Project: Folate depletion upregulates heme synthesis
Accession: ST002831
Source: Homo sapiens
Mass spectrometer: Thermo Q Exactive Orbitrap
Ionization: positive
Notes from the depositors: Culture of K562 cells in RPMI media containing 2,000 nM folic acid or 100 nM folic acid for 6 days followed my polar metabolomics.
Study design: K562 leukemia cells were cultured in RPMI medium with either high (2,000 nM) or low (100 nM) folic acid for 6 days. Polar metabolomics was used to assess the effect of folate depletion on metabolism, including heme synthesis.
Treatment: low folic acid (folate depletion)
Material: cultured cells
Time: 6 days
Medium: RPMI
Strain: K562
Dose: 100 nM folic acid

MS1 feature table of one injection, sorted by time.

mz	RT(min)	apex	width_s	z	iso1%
221.053	2.44	1.1e6	11	-	-
166.050	2.44	9.4e5	24	-	-
205.071	2.44	9.0e5	15	-	-
153.066	2.44	8.9e5	15	-	-
117.063	2.44	8.3e5	11	-	-
324.129	2.44	7.6e5	15	-	-
240.087	2.44	6.5e5	19	-	-
361.124	2.44	6.0e5	21	-	-
143.118	2.44	5.6e5	11	-	-
214.035	2.44	5.2e5	19	-	-
408.114	2.44	5.1e5	19	-	-
346.077	2.44	4.9e5	28	-	-
199.079	2.44	4.8e5	13	-	-
284.096	2.44	4.3e5	19	-	-
175.072	2.44	4.2e5	13	-	-
172.024	2.44	3.4e5	13	-	-
745.558	2.44	3.1e5	13	-	-
252.098	2.44	2.7e5	17	-	-
170.097	2.44	2.7e5	26	-	-
149.071	2.48	7.4e5	11	-	-
341.098	2.48	4.9e5	60	-	-
285.061	2.48	4.5e5	15	-	-
312.119	2.48	4.3e5	17	-	-
160.076	2.48	4.1e5	9	-	-
95.061	2.48	4.1e5	11	-	-
116.034	2.48	3.1e5	9	-	-
228.123	2.48	2.6e5	9	-	-
155.034	2.48	2.5e5	17	-	-
314.051	2.48	2.4e5	17	-	-
747.609	2.48	2.1e5	9	-	-
244.264	2.51	1.1e6	30	-	-
181.026	2.51	1.1e6	11	-	-
316.066	2.51	7.5e5	26	-	-
169.134	2.51	7.4e5	15	-	-
310.113	2.51	7.2e5	30	-	-
212.067	2.51	7.0e5	13	-	-
329.050	2.51	5.2e5	13	-	-
282.082	2.51	5.1e5	26	-	-
207.077	2.51	3.9e5	21	-	-
313.067	2.51	3.8e5	19	-	-
